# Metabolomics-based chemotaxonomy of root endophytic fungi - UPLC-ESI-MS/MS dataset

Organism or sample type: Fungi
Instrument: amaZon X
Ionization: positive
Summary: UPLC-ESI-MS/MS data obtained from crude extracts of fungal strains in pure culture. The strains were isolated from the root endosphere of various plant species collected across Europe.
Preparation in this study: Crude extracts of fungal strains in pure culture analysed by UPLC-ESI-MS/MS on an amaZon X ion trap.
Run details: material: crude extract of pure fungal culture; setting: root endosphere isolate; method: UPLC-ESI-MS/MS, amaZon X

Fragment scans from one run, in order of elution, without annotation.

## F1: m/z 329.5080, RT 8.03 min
strong (>30%): 311.1804
medium (5-30%): 209.0303 211.1794 225.1569 251.0438 255.0597 265.2006 269.0439 273.1950 283.1122 293.1417 312.1275 313.1633
weak (<5%): 301.1961

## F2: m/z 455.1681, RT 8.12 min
strong (>30%): 417.1808 419.2407 435.2130 437.2121
medium (5-30%): 263.1221 275.1442 283.1682 383.2327 391.1746 401.2070 418.2122 420.2325 436.2180 438.2103

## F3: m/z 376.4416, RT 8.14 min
strong (>30%): 358.2021
medium (5-30%): 129.1400 159.0684 171.1573 185.1163 199.1115 227.1642 245.1332 273.1001 332.2250 359.2490
weak (<5%): 143.0876 157.1248 255.0852

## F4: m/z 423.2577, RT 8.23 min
strong (>30%): 265.1325 277.0878 387.2139 403.2232 404.1720 405.2104 406.2196
medium (5-30%): 237.0795 253.1990 264.9639 283.1899 311.1816 313.1653 407.1915

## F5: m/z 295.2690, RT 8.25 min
strong (>30%): 181.0734 184.0566 275.1750 277.1758
medium (5-30%): 119.0745 133.1392 161.1378 165.1205 169.0731 179.0177 189.0837 196.9610 207.0311 257.0901

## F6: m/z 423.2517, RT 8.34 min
strong (>30%): 353.2188 403.2231 404.2636 405.2140
medium (5-30%): 241.0731 259.0559 265.1519 267.1592 279.1771 349.1298 351.1348 377.2158 387.2718 406.2536

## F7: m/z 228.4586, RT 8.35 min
strong (>30%): 190.0837 191.1167 209.1153
medium (5-30%): 167.0521

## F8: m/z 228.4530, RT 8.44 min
strong (>30%): 171.0606 191.1081 209.0939
medium (5-30%): 135.0834 149.0515 151.1140 153.0533 167.1280 182.9722 221.8036

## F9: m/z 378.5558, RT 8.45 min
strong (>30%): 360.2036
medium (5-30%): 229.0938 231.1286 332.2789 333.2856 342.2281 343.2494 361.2060
weak (<5%): 203.1011

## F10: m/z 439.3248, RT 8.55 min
strong (>30%): 283.1721 285.1663 419.2334 421.2520
medium (5-30%): 265.1634 267.1626 281.1074 284.1561 286.2095 303.0909 401.1515 403.2485 420.2275 422.2364

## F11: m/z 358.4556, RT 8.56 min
strong (>30%): 330.2609 340.1787
medium (5-30%): 205.1317 206.1365 230.0818 253.1198 270.1498 274.1119 284.1046 298.1721 316.1777 331.1799 339.2486 341.1477

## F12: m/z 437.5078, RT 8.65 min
strong (>30%): 281.1314 283.1098 303.0229 419.1684 421.1809
medium (5-30%): 161.1471 265.0788 282.1243 284.2070 285.0706 317.1703 391.2392 403.1840 420.2661

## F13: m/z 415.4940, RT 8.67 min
strong (>30%): 119.1138 295.0392
medium (5-30%): 120.1082 127.0285 133.0524 144.9791 246.9421 259.0144 277.0378 372.8182 396.0657 397.1581 400.2526 405.0569

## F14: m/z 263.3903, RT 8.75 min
strong (>30%): 155.0852 193.0261
medium (5-30%): 109.1135 137.1010 175.0948 194.0409

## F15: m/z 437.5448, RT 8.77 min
strong (>30%): 283.1174 419.2024 421.2240
medium (5-30%): 263.1324 265.1504 267.0984 281.1425 284.1716 303.1404 391.1892 393.2260 401.1985 418.2499 420.2208

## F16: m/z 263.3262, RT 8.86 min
strong (>30%): 193.0416
medium (5-30%): 109.0695 137.0778 155.0450 165.0571 193.9958 243.1365

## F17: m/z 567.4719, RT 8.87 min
strong (>30%): 531.0621 549.0674
medium (5-30%): 513.1039 532.0168 533.0361 544.5732 548.1436 550.0760 550.5990 551.1422
weak (<5%): 546.9991 548.3417 557.7462

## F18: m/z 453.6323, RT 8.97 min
strong (>30%): 187.1181 212.1082 355.2295
medium (5-30%): 175.1399 188.1632 197.0916 213.1214 225.1211 226.1364 227.1662 297.2166 356.2451 435.3215 437.2835

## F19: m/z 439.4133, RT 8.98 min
strong (>30%): 161.1298 403.2373 421.2362
medium (5-30%): 213.1149 265.0926 267.1549 279.1662 283.1541 284.1422 285.1474 404.2138 419.2639 420.3056 422.2417

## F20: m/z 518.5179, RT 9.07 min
strong (>30%): 184.0327 500.2917
medium (5-30%): 501.3466

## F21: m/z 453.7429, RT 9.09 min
strong (>30%): 187.1135 227.0436 355.2457 392.2741 419.2647 435.2752 436.2203 437.2114
medium (5-30%): 225.0759 226.1197 299.1027 309.1143 393.2607 417.2361

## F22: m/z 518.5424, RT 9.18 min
strong (>30%): 184.0604 500.2879 501.2768
medium (5-30%): 502.3112
weak (<5%): 499.3264

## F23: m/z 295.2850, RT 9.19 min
strong (>30%): 137.0286 151.0614 153.0352 155.0839 165.0265 167.0146 181.0633 183.0772 193.0410 207.0587 263.1192 277.1997
medium (5-30%): 161.1366 221.0797

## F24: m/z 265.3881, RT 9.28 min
strong (>30%): 121.1079 135.1470 149.0548 153.1126 167.0600 177.1417 191.0885 194.0300 195.0417
medium (5-30%): 107.0923 125.0883 137.0796 139.0863 155.0587

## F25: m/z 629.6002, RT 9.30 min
strong (>30%): 275.1050 292.1048 611.2507 612.2549
medium (5-30%): 274.0653 338.2125 356.2245 425.2555 496.2675 524.2662 542.1905 585.2881 601.2501 613.3262

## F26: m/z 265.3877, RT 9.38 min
strong (>30%): 121.1159 135.0563 149.1223 153.0279 167.0853 173.1181 177.0531 194.0426 195.0835
medium (5-30%): 107.1345 125.0277 145.0387 155.0593 191.0470

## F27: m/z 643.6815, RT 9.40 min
strong (>30%): 625.2710
medium (5-30%): 288.0768 306.0408 482.2579 494.2908 599.2489 600.2711 626.2126 627.3026
weak (<5%): 338.2119 425.2365

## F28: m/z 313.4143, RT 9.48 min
strong (>30%): 227.1586 228.1897 267.1570 295.1648
medium (5-30%): 187.1913 197.1279 211.1053 213.1433 225.1648 239.1328 253.1837 257.1398 268.1428 277.1652

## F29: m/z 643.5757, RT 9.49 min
strong (>30%): 625.2737
medium (5-30%): 288.0523 306.0764 311.1077 312.1050 313.1897 599.2247 600.2798 624.4022 626.3088 627.2891
weak (<5%): 477.2922 494.3055

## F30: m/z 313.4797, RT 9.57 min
strong (>30%): 227.1542 267.1772 295.1951
medium (5-30%): 187.1605 211.1427 225.1112 228.1664 229.1519 231.1578 243.0465 253.2339 257.1790 268.1777 277.1818

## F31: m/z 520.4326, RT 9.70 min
strong (>30%): 184.0665 432.3059 502.2973 503.2870
medium (5-30%): 185.0537 365.1293 415.2386 416.2766 431.2694 433.3138 501.3328 504.2429

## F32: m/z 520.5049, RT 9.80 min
strong (>30%): 502.2888
medium (5-30%): 184.0348 503.2589

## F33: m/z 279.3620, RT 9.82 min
strong (>30%): 208.0877
medium (5-30%): 121.1556 131.1537 135.1306 145.1094 149.1241 159.1637 163.1526 167.0754 173.1640 177.0806 181.1047 191.0885 209.0717

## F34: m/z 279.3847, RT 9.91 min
strong (>30%): 121.0803 135.1432 208.0674
medium (5-30%): 109.1420 147.0879 149.0502 159.0668 163.1526 169.0827 177.0443 181.0931 191.0058 209.0477 264.0999

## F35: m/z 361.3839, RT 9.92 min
strong (>30%): 317.1061 342.1827
medium (5-30%): 103.1158 175.0809 177.1779 189.2094 273.2624 316.1156 324.3343 332.1427 333.1780 340.3885 343.0614 343.2063

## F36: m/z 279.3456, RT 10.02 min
strong (>30%): 207.0637 208.0387
medium (5-30%): 107.1046 109.1144 121.0953 149.1350 167.1149 173.0899 177.0783 179.1083 181.0631 191.1275 201.1776 209.0851

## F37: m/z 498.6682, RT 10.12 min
strong (>30%): 480.3468 481.3470
medium (5-30%): 236.0911
weak (<5%): 482.4129

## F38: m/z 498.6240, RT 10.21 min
strong (>30%): 480.3531 481.3502
medium (5-30%): 236.1333 482.3744

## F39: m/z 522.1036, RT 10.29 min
strong (>30%): 184.0578 433.2841 504.3326
medium (5-30%): 417.2752 418.3105 434.2939 461.2556 505.2944
weak (<5%): 435.2785 462.3499

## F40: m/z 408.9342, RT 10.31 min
strong (>30%): 243.0815 257.1394 281.1107 283.1183
medium (5-30%): 155.1684 244.0875 258.1360 284.1259 295.1429 323.1640 337.1992 338.1573 389.2702 391.2998

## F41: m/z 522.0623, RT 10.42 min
strong (>30%): 504.3156
medium (5-30%): 184.0680 505.3015

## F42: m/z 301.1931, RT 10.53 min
strong (>30%): 155.0666 183.1430 189.0862 216.9501 231.0464 235.1431 273.0364 273.2501 281.0916 281.3298 282.1909 283.1847 284.0980 290.1157

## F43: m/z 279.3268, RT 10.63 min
strong (>30%): 181.0606 208.1086 209.0621
medium (5-30%): 121.1145 131.0882 139.1277 149.0737 150.0773 163.1809 165.1345 169.1046 177.1824 191.0535 193.0517

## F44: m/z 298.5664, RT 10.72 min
strong (>30%): 279.1358
medium (5-30%): 133.0845 177.1136 179.9594 182.1466 183.1784 204.0181 213.0530 234.9901 236.9592 278.2174 279.9294 280.1148 281.1620

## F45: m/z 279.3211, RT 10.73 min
strong (>30%): 181.0645 208.1150 209.0943
medium (5-30%): 135.0805 137.1570 149.0824 163.0759 169.0516 173.1588 177.0391 191.0678 205.0254 207.0870 261.1696

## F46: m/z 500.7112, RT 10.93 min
strong (>30%): 482.3810 483.3426
medium (5-30%): 236.1215 419.1970 481.3799 484.3748 485.3013
weak (<5%): 359.1610 421.2179

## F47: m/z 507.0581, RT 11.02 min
strong (>30%): 299.1896 349.1387 381.1277 421.1914 429.2642
medium (5-30%): 243.0795 300.0994 350.1627 382.1520 422.2159 471.2597 487.2413 489.2155 490.2454

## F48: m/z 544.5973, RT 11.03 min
strong (>30%): 377.2824 463.2246
medium (5-30%): 175.0498 189.1242 243.1115 378.2896 393.2582 411.3644 464.2148 465.2736 466.1677 526.2681 527.3124 529.2765

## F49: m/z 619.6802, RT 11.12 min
strong (>30%): 499.3640 500.3567
medium (5-30%): 539.3403

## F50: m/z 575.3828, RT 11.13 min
strong (>30%): 455.3358 456.3270 495.3356
medium (5-30%): 496.2685 541.3151
weak (<5%): 457.3416 556.2877

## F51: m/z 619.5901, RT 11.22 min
strong (>30%): 499.3389
medium (5-30%): 500.3318 539.3020 540.3289 561.3126
weak (<5%): 582.2050

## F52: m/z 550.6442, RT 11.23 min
strong (>30%): 236.0925
medium (5-30%): 237.0291 238.0770 294.0738 448.3156 504.4565 531.1758 532.3212 533.1879
weak (<5%): 489.1951

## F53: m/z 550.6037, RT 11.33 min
strong (>30%): 236.0503 439.2531 531.3154 532.2678 533.3488 534.3362
medium (5-30%): 236.9788 237.9940 294.1417 295.1444 393.1577 463.3135 465.3263 540.7338

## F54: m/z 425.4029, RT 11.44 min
strong (>30%): 337.2001 407.2870
medium (5-30%): 269.1646 283.1262 295.2054 301.1621 309.1723 338.2426 365.1783 379.2391 389.2626 405.3304 406.3070 408.2776

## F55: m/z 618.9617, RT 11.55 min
strong (>30%): 307.2637 600.3816 601.4253
medium (5-30%): 308.2672 312.1514 352.2245 353.2153 437.2128 499.3961
weak (<5%): 540.3652 602.4797

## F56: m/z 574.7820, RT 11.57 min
strong (>30%): 294.1630 556.4059
medium (5-30%): 276.1317 295.1328 393.1345 455.3249 557.4186 558.4717
weak (<5%): 277.1292

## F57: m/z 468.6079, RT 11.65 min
strong (>30%): 311.3246 368.3445
medium (5-30%): 312.2928 328.3421 369.3561

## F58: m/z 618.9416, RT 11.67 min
strong (>30%): 499.3169 500.3102 600.3643
medium (5-30%): 352.2586 437.3004 452.2408 539.2720 561.4001 585.2354 599.1342 599.4838 601.1557 601.4180 602.1841

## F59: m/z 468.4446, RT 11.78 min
strong (>30%): 355.1899 368.3229 448.2904 449.2703
medium (5-30%): 311.3147 312.3624 328.3515 335.0920 341.2380 356.1685 369.3499 450.2604 451.1801 452.3589

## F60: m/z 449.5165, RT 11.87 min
strong (>30%): 317.2233 413.2550 430.1951 431.2531 432.2233 433.1631
medium (5-30%): 269.0844 302.1046 332.1229 336.9650 365.8939 389.2373 391.2942 404.1172

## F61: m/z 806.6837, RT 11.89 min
strong (>30%): 384.1567 545.2029 645.2668
medium (5-30%): 266.0729 385.1502 546.2064 646.2303
weak (<5%): 563.2211 647.2910

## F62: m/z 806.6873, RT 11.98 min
strong (>30%): 384.1656 645.2448
medium (5-30%): 266.1710 385.1651 402.1563 413.3103 414.2754 545.2139 546.1926 646.2672
weak (<5%): 412.2470 647.2515 788.4838

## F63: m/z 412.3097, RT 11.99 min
strong (>30%): 330.2853 352.2676
medium (5-30%): 140.1138 267.1770 331.2730 353.2189 355.2713 369.1703 392.2676 393.2775 394.2961
weak (<5%): 337.2849 375.3985 382.2806

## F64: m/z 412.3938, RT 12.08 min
strong (>30%): 393.2792 395.3166
medium (5-30%): 251.2296 269.1989 283.1849 285.1780 330.2477 334.2903 341.1950 353.2993 375.2520 383.2851 392.2941 394.3250

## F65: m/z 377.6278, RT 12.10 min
strong (>30%): 157.1182 159.1086 171.1222 223.1448 249.1643 250.1611 251.1795 253.1622
medium (5-30%): 183.1495 197.1554 209.1422 252.1483 291.1609 293.1859

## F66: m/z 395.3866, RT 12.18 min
strong (>30%): 269.1932 293.2069 311.2151 377.2918
medium (5-30%): 241.1319 251.1422 253.1889 271.2182 307.2023 312.2320 325.2661 375.2626 376.3145 378.3035

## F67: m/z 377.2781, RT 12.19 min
strong (>30%): 157.1130 159.1608 171.0962 197.0992 251.1742 293.1765
medium (5-30%): 199.1136 223.1242 237.1038 249.1003 250.1271 252.0676 253.1830 307.3093

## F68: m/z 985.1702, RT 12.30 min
strong (>30%): 956.7078 957.6633
medium (5-30%): 730.4539 786.5386 843.5658 844.6047 871.6013 899.6345 958.6484 966.6584
weak (<5%): 731.4576 870.5643

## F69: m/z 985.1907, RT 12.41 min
strong (>30%): 956.7071 957.6679
medium (5-30%): 786.5818 787.5608 843.6014 844.5793 870.6013 871.5354 899.6012 958.6562
weak (<5%): 730.4276

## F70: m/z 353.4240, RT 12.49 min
strong (>30%): 202.1468 214.2720 244.9045 277.1434 334.1283 335.2649
medium (5-30%): 121.0530 175.1203 237.1778 242.0526 297.1465 308.2095 318.1067 320.1467

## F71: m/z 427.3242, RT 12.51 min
strong (>30%): 285.1697 409.2848
medium (5-30%): 142.9045 301.1482 315.1416 325.2061 391.3194 407.2763 408.2793 410.2894
weak (<5%): 299.1055 303.1346 339.1583 379.3057

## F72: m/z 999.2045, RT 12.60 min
strong (>30%): 970.7012 971.6509
medium (5-30%): 744.5528 800.5484 857.5623 858.5870 884.6642 885.6494 913.7126 972.6522 980.7028
weak (<5%): 801.5463 859.6537 954.6780

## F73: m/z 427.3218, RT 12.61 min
strong (>30%): 285.1681 407.2696 409.2788
medium (5-30%): 267.1168 283.1585 293.2060 299.1896 303.1288 311.1636 381.2447 391.2903 397.2904 408.2556 410.2553

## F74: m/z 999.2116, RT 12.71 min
strong (>30%): 970.7168 971.6954
medium (5-30%): 724.3884 744.6021 801.5911 857.6636 858.6618 884.6188 885.5849 913.6213 972.7080
weak (<5%): 800.5243 899.5918 980.6696

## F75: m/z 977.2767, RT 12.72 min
strong (>30%): 637.4008 863.6274 864.5586
medium (5-30%): 354.2867 467.3722 510.3249 580.3971 623.3466 638.3987 722.5435 750.5039 751.5319 948.6710 949.7115

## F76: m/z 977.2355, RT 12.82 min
strong (>30%): 863.5936 864.5415
medium (5-30%): 354.2938 467.3474 510.3052 580.3871 623.3768 637.4119 638.4156 750.4908 751.5208 806.5847 948.6780 949.6300

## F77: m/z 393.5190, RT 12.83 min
strong (>30%): 267.1771 268.1749 269.1387 309.1811 375.2876
medium (5-30%): 199.1489 227.1398 239.1505 249.1340 251.1460 305.2554 323.2128 335.2847 376.2863

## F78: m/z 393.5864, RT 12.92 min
strong (>30%): 267.1316 268.1343 269.1588 309.1864 323.1844 335.2922 375.3055
medium (5-30%): 173.0370 249.1739 251.1615 265.2310 291.1862 305.2022 376.3118

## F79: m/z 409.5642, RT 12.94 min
strong (>30%): 381.2793
medium (5-30%): 267.1422 283.1519 284.1809 285.2009 365.1948 382.2381 391.2865 392.2638
weak (<5%): 321.2559

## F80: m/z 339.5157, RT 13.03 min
strong (>30%): 321.2903
medium (5-30%): 163.2108 185.1475 213.1559 227.1397 237.1884 241.2058 255.1824 269.2105 303.2867 304.3394 322.2643
weak (<5%): 149.1256 205.1952

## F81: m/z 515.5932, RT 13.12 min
strong (>30%): 395.3205
medium (5-30%): 396.3302 435.2634 436.2921
weak (<5%): 347.1929

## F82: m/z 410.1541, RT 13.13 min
strong (>30%): 393.3106
medium (5-30%): 125.1301 171.0809 173.1281 175.1432 191.0962 213.0817 215.1132 249.1024 265.1214 267.1418 321.2173 323.1644 391.2615

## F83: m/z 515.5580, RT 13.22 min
strong (>30%): 395.3166
medium (5-30%): 257.2880 283.2347 284.2037 396.3223 435.2831 436.3109
weak (<5%): 496.3387

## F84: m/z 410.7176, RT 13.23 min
strong (>30%): 393.2777
medium (5-30%): 125.1334 191.0775 215.1151 265.1419 267.1583 269.1207 285.1667 325.2285 369.2170 375.2732 391.2647 392.2896 394.2739

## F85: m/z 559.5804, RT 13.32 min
strong (>30%): 439.3086
medium (5-30%): 440.3427 479.2784 480.2747
weak (<5%): 239.0264

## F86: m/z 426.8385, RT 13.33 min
strong (>30%): 255.0943 283.1744 285.1532 379.2359 381.2833 407.2910 409.2914
medium (5-30%): 284.2070 327.2707 337.2708 391.2698 397.3029 408.3036 410.2900

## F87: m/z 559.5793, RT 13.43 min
strong (>30%): 439.3323
medium (5-30%): 440.3195 441.3680 479.3575 480.3681 540.3221 541.2593
weak (<5%): 239.0338 539.3494 542.4388

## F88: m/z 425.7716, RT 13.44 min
strong (>30%): 406.2971 407.2762 408.3554 409.2995
medium (5-30%): 161.0521 197.1026 255.2010 283.1644 301.1644 313.1891 379.3250 380.2650 381.2956 383.2618

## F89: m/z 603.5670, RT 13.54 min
strong (>30%): 483.3631
medium (5-30%): 484.3084 485.3625 523.3087 524.3289
weak (<5%): 499.3242

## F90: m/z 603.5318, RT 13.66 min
strong (>30%): 483.3481 484.3764
medium (5-30%): 523.3164 524.3574 585.3278
weak (<5%): 586.4105

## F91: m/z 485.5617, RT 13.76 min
strong (>30%): 215.0602 255.1571 256.1632 329.1119 357.2285 375.2737 423.2986 427.2381 451.4354 453.3037 465.3862 466.2228 467.1943 467.3967
